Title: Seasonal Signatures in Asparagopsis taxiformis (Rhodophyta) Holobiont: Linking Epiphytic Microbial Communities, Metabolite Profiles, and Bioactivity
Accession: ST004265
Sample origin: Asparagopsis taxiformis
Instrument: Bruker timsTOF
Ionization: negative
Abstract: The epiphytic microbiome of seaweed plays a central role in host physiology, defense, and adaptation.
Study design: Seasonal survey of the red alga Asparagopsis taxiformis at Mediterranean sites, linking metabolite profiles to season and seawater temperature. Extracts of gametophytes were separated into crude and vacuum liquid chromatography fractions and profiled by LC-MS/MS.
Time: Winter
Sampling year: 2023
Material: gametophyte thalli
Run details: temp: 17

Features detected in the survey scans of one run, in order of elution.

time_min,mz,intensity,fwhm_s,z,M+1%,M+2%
0.45,141.0171,8.3e5,5,1,5,-
0.45,223.0205,8.2e4,7,-,-,-
0.45,127.0017,4.1e4,11,-,-,-
0.45,160.8432,3.2e4,5,-,-,-
0.45,177.8698,2.4e4,8,-,-,-
0.45,281.7761,1.8e4,9,-,-,-
0.45,279.7782,1.8e4,7,-,-,-
0.45,162.8413,1.7e4,5,-,-,-
0.45,274.8226,1.6e4,10,-,-,-
0.45,158.8454,1.6e4,5,-,-,-
0.45,276.8208,1.5e4,6,-,-,-
0.45,179.8678,1.1e4,7,-,-,-
0.48,182.8253,9.1e5,7,-,-,-
0.48,180.8273,4.8e5,7,-,-,-
0.48,163.8967,4.7e5,5,1,7,94
0.48,184.8231,4.5e5,7,-,-,-
0.48,146.9663,1.9e5,5,-,-,-
0.48,160.9222,1.8e5,7,-,-,-
0.48,162.9202,1.8e5,7,-,-,-
0.48,490.5482,9.0e4,5,-,-,-
0.48,492.5462,8.6e4,5,-,-,-
0.48,284.7339,6.9e4,11,-,-,-
0.48,286.7316,6.5e4,11,-,-,-
0.48,473.6178,6.5e4,5,-,-,-
0.48,388.6399,6.4e4,7,-,-,-
0.48,267.8032,5.1e4,5,-,-,-
0.48,471.6200,4.6e4,5,-,-,-
0.48,488.5502,4.5e4,5,-,-,-
0.48,475.6159,4.1e4,5,-,-,-
0.48,494.5443,4.0e4,5,-,-,-
0.48,386.6421,4.0e4,7,-,-,-
0.48,390.6378,3.6e4,7,-,-,-
0.48,265.8052,2.7e4,5,-,-,-
0.48,369.7114,2.6e4,5,-,-,-
0.48,371.7093,2.5e4,5,-,-,-
0.48,288.7297,2.4e4,9,-,-,-
0.48,269.8012,2.4e4,5,-,-,-
0.48,282.7359,2.2e4,11,-,-,-
0.48,248.8750,1.7e4,5,-,-,-
0.48,594.4548,1.6e4,5,-,-,-
0.48,575.5263,1.3e4,5,-,-,-
0.48,596.4532,1.3e4,5,-,-,-
0.48,592.4567,1.2e4,5,-,-,-
0.48,384.6443,1.1e4,5,-,-,-
0.48,138.8755,1.1e4,7,-,-,-
0.48,136.8777,9.4e3,7,-,-,-
0.48,392.6359,9.4e3,5,-,-,-
0.48,428.6323,5.9e3,9,-,-,-
0.51,172.8433,3.8e6,5,1,1,49
0.51,170.8453,1.9e6,5,1,1,-
0.51,228.8137,1.7e5,9,-,-,-
0.51,230.8116,1.6e5,9,-,-,-
0.51,366.7282,1.3e5,5,-,-,-
0.51,211.8830,1.2e5,7,-,-,-
0.51,128.8935,1.1e5,5,-,-,-
0.51,320.7398,1.1e5,5,-,-,-
0.51,318.7418,1.0e5,5,-,-,-
0.51,368.7264,7.0e4,5,-,-,-
0.51,364.7302,6.6e4,5,-,-,-
0.51,322.7378,5.0e4,5,-,-,-
0.51,264.9361,4.5e4,7,-,-,-
0.51,266.9340,4.3e4,5,-,-,-
0.51,412.7161,3.9e4,5,-,-,-
0.51,414.7143,3.7e4,5,-,-,-
0.51,316.7438,3.4e4,5,-,-,-
0.51,130.8909,2.9e4,5,-,-,-
0.51,110.9759,2.9e4,7,-,-,-
0.51,208.9085,2.7e4,9,-,-,-
0.51,220.9865,2.0e4,5,-,-,-
0.51,174.8819,2.0e4,7,-,-,-
0.51,300.8351,1.9e4,5,-,-,-
0.51,298.8370,1.9e4,5,-,-,-
0.51,350.7528,1.3e4,7,-,-,-
0.51,348.7547,1.3e4,7,-,-,-
0.51,238.9392,1.2e4,5,-,-,-
0.51,268.8283,1.2e4,5,-,-,-
0.51,236.9410,1.1e4,7,-,-,-
0.51,302.8329,1.1e4,5,-,-,-
0.51,192.9914,1.1e4,5,-,-,-
0.51,296.8389,1.0e4,5,-,-,-
0.51,254.8468,9.8e3,5,-,-,-
0.51,256.8263,9.3e3,7,-,-,-
0.51,284.8230,9.2e3,5,-,-,-
0.51,176.8792,7.9e3,7,-,-,-
0.51,222.9075,7.9e3,7,-,-,-
0.51,324.9871,6.9e3,5,-,-,-
0.51,574.5438,6.4e3,7,-,-,-
0.51,220.9094,6.1e3,7,-,-,-
0.54,126.9052,3.8e6,7,-,-,-
0.54,218.8317,2.7e6,5,1,1,82
0.54,216.8334,8.0e5,5,1,2,-
0.54,262.8217,5.8e5,7,-,-,-
0.54,264.8198,5.6e5,7,-,-,-
0.54,266.8181,5.1e5,7,-,-,-
0.54,214.8354,4.0e5,5,-,-,-
0.54,190.8990,2.7e5,7,1,4,98
0.54,238.8853,1.5e5,7,1,5,-
0.54,310.8081,1.2e5,7,-,-,-
0.54,120.9113,7.5e4,9,-,-,-
0.54,118.9134,7.4e4,9,-,-,-
0.54,162.9040,3.3e4,9,-,-,-
0.54,332.7203,2.4e4,9,-,-,-
0.54,344.7451,1.8e4,5,-,-,-
0.54,330.7224,1.4e4,9,-,-,-
0.54,146.9493,1.4e4,7,-,-,-
0.54,346.7407,1.3e4,9,-,-,-
0.54,334.7183,1.2e4,9,-,-,-
0.54,538.5350,1.1e4,7,-,-,-
0.54,172.8835,1.0e4,7,-,-,-
0.54,243.0628,9.1e3,7,-,-,-
0.54,436.6260,8.3e3,7,-,-,-
0.54,115.0766,7.6e3,7,-,-,-
0.54,536.5364,7.6e3,7,-,-,-
0.54,434.6282,7.0e3,7,-,-,-
0.54,247.9798,6.5e3,11,-,-,-
0.54,540.5326,6.0e3,7,-,-,-
0.54,101.0609,5.8e3,9,-,-,-
0.54,222.8181,5.5e3,11,-,-,-
0.54,378.7654,5.4e3,7,-,-,-
0.57,380.7147,1.2e5,19,-,-,-
0.57,409.9493,7.8e3,8,-,-,-
0.57,142.9176,7.7e3,11,-,-,-
0.57,254.8186,6.8e3,8,-,-,-
0.57,140.9195,6.7e3,9,-,-,-
0.57,348.7369,5.8e3,10,-,-,-
0.60,238.9066,1.1e4,8,-,-,-
0.60,236.9087,1.1e4,8,-,-,-
0.60,196.8958,5.3e3,6,-,-,-
0.62,201.0260,2.0e4,20,1,19,16
0.62,299.0072,8.4e3,9,-,-,-
0.62,342.6754,5.7e3,10,-,-,-
0.64,174.9928,4.1e4,16,1,5,-
0.64,202.9878,2.0e4,13,-,-,-
0.67,217.0036,2.2e5,25,1,7,1
0.67,374.9932,9.4e3,15,-,-,-
0.67,173.0136,8.8e3,29,-,-,-
0.67,132.9822,6.7e3,15,-,-,-
0.69,388.6639,7.6e3,14,-,-,-
0.71,390.6621,7.6e3,15,-,-,-
0.82,276.8000,1.7e5,155,-,-,-
0.82,438.6503,1.8e4,41,-,-,-
0.84,436.6498,1.6e4,31,-,-,-
0.85,440.6456,7.5e3,29,-,-,-
0.89,188.9059,1.5e4,174,-,-,-
1.03,563.5548,5.2e3,101,-,-,-
1.99,444.6441,5.9e3,126,-,-,-
2.77,226.8308,8.3e3,168,-,-,-
2.97,312.8237,2.0e4,49,-,-,-
3.06,380.7148,1.6e5,70,-,-,-
4.33,222.9155,7.1e3,128,-,-,-
4.38,468.7258,5.2e3,14,-,-,-
4.40,328.8803,5.5e3,101,-,-,-
4.59,334.8971,5.5e3,166,-,-,-
4.69,426.7518,5.6e4,11,1,7,46
4.71,424.7537,2.8e4,11,1,7,-
4.80,112.9874,6.3e3,21,-,-,-
4.82,242.1770,6.6e3,11,-,-,-
4.84,294.9046,5.6e3,174,-,-,-
4.85,472.7400,5.8e3,8,-,-,-
4.85,474.7382,5.2e3,8,-,-,-
4.98,430.8291,3.5e4,16,1,11,-
5.03,179.1081,5.2e3,21,-,-,-
5.10,460.6353,1.2e4,9,-,-,-
5.10,458.6379,7.7e3,10,-,-,-
5.10,462.6337,7.6e3,8,-,-,-
5.20,414.7245,6.4e4,8,1,7,47
5.20,412.7265,5.6e4,9,1,7,-
5.20,252.7522,1.7e4,17,-,-,-
5.20,250.7542,1.7e4,17,-,-,-
5.20,410.7286,1.6e4,8,-,-,-
5.20,349.2030,6.8e3,19,-,-,-
5.20,248.7563,6.2e3,17,-,-,-
5.20,418.7197,5.6e3,8,-,-,-
5.20,254.7501,5.6e3,17,-,-,-
5.26,239.0783,1.6e4,34,-,-,-
5.30,458.6743,5.4e4,8,1,7,63
5.30,456.6762,3.5e4,9,1,7,-
5.30,127.0039,8.8e3,23,-,-,-
5.30,394.7255,8.6e3,7,-,-,-
5.30,454.6781,8.5e3,9,-,-,-
5.30,462.6702,8.1e3,9,-,-,-
5.43,418.2004,6.3e4,9,1,26,4
5.43,504.6626,1.6e4,8,-,-,-
5.43,506.6603,1.5e4,8,-,-,-
5.43,502.6647,5.2e3,8,-,-,-
5.45,157.1238,1.5e4,9,-,-,-
5.45,362.0617,5.3e3,5,-,-,-
5.48,293.1767,1.1e5,6,1,21,-
5.48,236.1062,3.6e4,6,1,16,-
5.48,221.1550,2.1e4,6,1,17,-
5.48,315.1586,6.1e3,5,-,-,-
5.55,263.1661,8.2e3,9,-,-,-
5.57,333.2079,1.2e4,10,1,26,-
5.57,606.5728,7.3e3,7,-,-,-
5.57,604.5750,7.3e3,8,-,-,-
5.63,437.8304,2.1e4,6,1,15,57
5.63,223.1014,1.9e4,7,1,12,-
5.63,233.0859,1.6e4,10,1,18,-
5.63,435.8327,1.1e4,6,-,-,-
5.65,492.5948,1.3e4,8,-,-,-
5.65,494.5926,1.2e4,8,-,-,-
5.65,496.5910,5.8e3,8,-,-,-
5.65,490.5969,5.6e3,8,-,-,-
5.71,195.1394,9.3e3,8,-,-,-
5.71,239.1293,7.2e3,7,-,-,-
5.75,536.5851,1.9e4,7,-,-,-
5.75,465.8256,5.4e3,8,-,-,-
5.77,540.5809,1.1e5,7,1,6,66
5.77,538.5831,7.7e4,7,1,6,-
5.77,544.5772,1.7e4,8,-,-,-
5.82,228.9325,8.5e3,171,-,-,-
5.84,188.9398,1.5e4,190,-,-,-
5.84,265.1817,5.5e3,9,-,-,-
5.88,229.0546,1.5e4,5,-,-,-
5.88,122.9678,6.2e3,185,-,-,-
5.95,235.1016,6.8e3,11,-,-,-
6.02,267.1973,9.4e3,10,1,17,-
6.06,195.1395,2.2e4,7,1,14,-
6.06,528.5536,1.4e4,6,-,-,-
6.06,526.5559,1.4e4,7,-,-,-
6.06,171.1394,1.0e4,7,-,-,-
6.06,530.5516,8.8e3,6,-,-,-
6.06,524.5574,6.7e3,6,-,-,-
6.06,239.1293,6.5e3,7,-,-,-
6.06,366.7208,5.4e3,6,-,-,-
6.06,368.7187,5.4e3,6,-,-,-
6.08,206.9504,6.2e3,191,-,-,-
6.11,335.2236,7.7e3,25,-,-,-
6.11,602.5446,6.0e3,8,-,-,-
6.11,604.5426,6.0e3,6,-,-,-
6.14,412.6685,1.5e4,7,-,-,-
6.14,543.7363,1.4e4,5,-,-,-
6.14,545.7342,1.4e4,8,-,-,-
6.14,414.6663,1.1e4,7,-,-,-
6.14,410.6703,1.0e4,7,-,-,-
6.14,265.1816,1.0e4,14,1,20,-
6.14,547.7320,5.9e3,6,-,-,-
6.14,541.7388,5.2e3,5,-,-,-
6.21,572.5037,3.0e5,7,1,6,74
6.21,570.5057,2.2e5,7,1,6,-
6.21,318.7442,1.2e5,7,1,4,96
6.21,568.5077,9.2e4,7,1,6,-
6.21,576.4996,8.3e4,7,1,5,16
6.21,316.7463,4.5e4,7,-,-,-
6.21,322.7401,3.6e4,7,-,-,-
6.21,252.7521,2.1e4,7,-,-,-
6.21,250.7544,1.9e4,7,-,-,-
6.21,566.5099,1.5e4,7,-,-,-
6.21,248.7561,6.7e3,7,-,-,-
6.21,291.1971,5.8e3,10,-,-,-
6.21,254.7502,5.5e3,7,-,-,-
6.23,240.8333,7.1e3,7,-,-,-
6.23,331.1923,5.6e3,11,-,-,-
6.23,206.1557,5.2e3,7,-,-,-
6.26,620.4898,1.2e4,5,-,-,-
6.26,618.4915,1.1e4,7,-,-,-
6.26,616.4932,5.4e3,7,-,-,-
6.28,235.1220,2.2e4,6,-,-,-
6.28,221.1551,1.4e4,6,-,-,-
6.28,292.1930,5.4e3,6,-,-,-
6.32,269.2128,8.0e3,8,-,-,-
6.33,456.6405,9.7e3,7,-,-,-
6.33,522.5510,8.9e3,7,-,-,-
6.33,524.5496,7.8e3,7,-,-,-
6.33,458.6387,6.8e3,7,-,-,-
6.33,454.6422,6.2e3,7,-,-,-
6.39,232.0445,1.0e4,6,-,-,-
6.46,656.5254,8.4e3,5,-,-,-
6.46,551.5603,7.1e3,6,-,-,-
6.46,549.5625,6.8e3,6,-,-,-
6.46,654.5274,6.0e3,5,-,-,-
6.46,658.5226,5.8e3,5,-,-,-
6.48,579.6555,1.4e4,6,-,-,-
6.48,297.1538,1.2e4,22,1,18,-
6.48,577.6574,9.4e3,6,-,-,-
6.48,581.6532,9.0e3,6,-,-,-
6.48,293.2128,9.0e3,13,1,20,-
6.48,267.1974,9.0e3,10,1,20,-
6.51,277.1852,7.8e3,12,-,-,-
6.55,662.6172,5.9e3,6,-,-,-
6.55,664.6153,5.6e3,6,-,-,-
6.61,317.2133,3.1e4,11,1,22,-
6.63,319.9961,7.1e3,7,-,-,-
6.63,320.9947,5.4e3,7,-,-,-
6.65,445.1880,4.8e4,7,1,26,5
6.65,291.1992,8.9e3,17,1,23,-
6.65,315.1977,8.6e3,8,1,26,-
6.65,145.0511,5.8e3,7,-,-,-
6.68,265.1487,1.4e5,7,1,15,5
6.68,629.4713,1.1e4,6,-,-,-
6.68,631.4693,8.6e3,6,-,-,-
6.68,627.4743,8.6e3,6,-,-,-
6.68,483.2614,7.3e3,9,1,26,-
6.70,519.1312,1.7e4,6,1,30,-
6.78,295.2290,2.0e4,8,1,19,-
6.82,269.2132,2.3e4,9,1,22,-
6.82,211.1345,1.2e4,7,-,-,-
6.84,657.5664,1.8e4,5,1,18,96
6.84,661.5622,9.9e3,5,-,-,-
6.84,655.5680,8.8e3,7,-,-,-
6.84,323.2239,7.6e3,8,-,-,-
6.87,325.1852,8.2e4,11,1,21,5
6.89,365.1766,5.7e3,11,-,-,-
6.91,247.1710,1.4e5,6,1,18,-
6.91,485.2768,1.3e4,8,1,31,-
6.91,545.2978,9.6e3,8,1,33,-
6.91,203.1811,5.8e3,6,-,-,-
6.94,309.1748,3.0e4,7,1,18,102
6.94,293.2129,2.4e4,8,1,20,-
6.94,737.4743,2.0e4,8,-,-,-
6.94,321.0033,1.7e4,5,-,-,-
6.94,739.4720,1.4e4,8,-,-,-
6.94,735.4762,1.4e4,8,-,-,-
6.94,322.0023,1.2e4,5,-,-,-
6.94,320.0042,1.0e4,5,-,-,-
6.94,664.9945,7.5e3,8,-,-,-
6.94,741.4700,6.5e3,8,-,-,-
6.94,666.9922,5.5e3,7,-,-,-
6.97,297.2444,8.4e4,9,1,22,-
6.97,319.2286,1.7e4,14,1,22,-
6.97,733.4789,5.9e3,7,-,-,-
7.00,305.2156,5.3e3,17,-,-,-
7.03,337.9840,2.4e5,7,2,23,-
7.03,338.9826,2.1e5,7,2,22,-
7.03,336.9855,1.2e5,7,2,25,-
7.03,698.9555,1.0e5,7,1,26,85
7.03,597.0168,1.0e5,7,1,22,82
7.03,339.9813,9.9e4,7,2,24,-
7.03,696.9584,5.4e4,7,1,22,-
7.03,595.0198,4.9e4,7,1,22,-
7.03,702.9500,4.3e4,7,1,21,29
7.03,676.9738,3.6e4,7,-,-,-
7.03,640.9972,3.6e4,7,1,25,71
7.03,601.0109,3.5e4,7,-,-,-
7.03,678.9712,3.1e4,7,-,-,-
7.03,340.9798,2.9e4,7,2,21,-
7.03,319.9956,2.5e4,6,2,25,-
7.03,638.9996,2.0e4,7,-,-,-
7.03,674.9768,1.7e4,7,-,-,-
7.03,563.0378,1.7e4,7,1,22,94
7.03,320.9950,1.7e4,6,-,-,-
7.03,722.0314,1.7e4,7,-,-,-
7.03,561.0406,1.6e4,7,-,-,-
7.03,724.0285,1.6e4,7,-,-,-
7.03,318.9972,1.5e4,7,-,-,-
7.03,680.9684,1.4e4,7,-,-,-
7.03,559.0432,1.1e4,7,-,-,-
7.03,603.0093,1.0e4,7,-,-,-
7.03,644.9917,8.8e3,7,-,-,-
7.03,344.8289,8.0e3,9,-,-,-
7.03,735.0266,5.9e3,7,-,-,-
7.03,241.9477,5.9e3,7,-,-,-
7.03,714.9303,5.2e3,6,-,-,-
7.03,341.9784,5.2e3,7,-,-,-
7.06,199.1707,1.0e5,7,1,14,-
7.06,555.2854,4.2e4,8,1,28,10
7.06,317.2130,1.3e4,20,-,-,-
7.06,567.0327,9.4e3,7,-,-,-
7.09,353.2012,1.8e4,6,-,-,-
7.13,470.7255,1.1e4,8,-,-,-
7.15,397.2275,1.2e4,5,-,-,-
7.15,445.1255,9.5e3,13,-,-,-
7.15,511.2923,9.3e3,9,1,32,-
7.15,571.3137,6.8e3,8,1,34,-
7.15,467.1073,6.8e3,11,1,28,-
7.18,487.2922,9.6e3,9,1,31,-
7.18,547.3132,7.6e3,9,1,33,-
7.20,293.1798,6.1e4,5,1,16,5
7.20,321.2442,8.3e3,12,1,26,-
7.20,441.2534,5.3e3,7,-,-,-
7.22,421.2273,1.1e5,7,1,23,6
7.22,351.2184,8.6e3,7,-,-,-
7.22,197.1552,7.5e3,7,-,-,-
7.26,459.2759,1.1e4,7,1,32,-
7.29,249.1866,1.3e5,6,1,18,-
7.29,335.2236,4.7e4,7,1,21,-
7.29,295.2286,1.7e4,11,1,22,-
7.31,367.2497,6.7e3,11,-,-,-
7.35,485.2832,3.7e4,6,1,35,-
7.35,299.2599,9.1e3,7,1,23,-
7.37,319.2289,1.2e4,15,1,23,-
7.37,114.9264,8.0e3,7,-,-,-
7.37,371.9448,6.4e3,6,-,-,-
7.37,372.9435,6.0e3,7,-,-,-
7.37,373.9420,5.7e3,5,-,-,-
7.39,339.2008,2.8e4,9,1,21,-
7.41,581.0662,7.8e3,6,-,-,-
7.43,225.1866,1.1e4,9,1,17,-
7.43,323.2599,8.3e3,10,-,-,-
7.45,597.3289,9.1e3,12,1,36,-
7.45,331.2284,8.8e3,13,1,24,-
7.48,337.2062,2.0e4,7,1,17,-
7.48,595.0456,1.8e4,8,1,20,67
7.48,255.2336,1.5e4,7,1,19,-
7.48,343.2498,1.5e4,7,-,-,-
7.48,593.0481,1.0e4,7,-,-,-
7.50,537.3078,1.3e4,12,1,33,-
7.52,337.2393,2.3e4,14,1,25,-
7.54,213.1865,3.1e4,7,1,14,-
7.54,489.3078,1.3e4,7,1,31,-
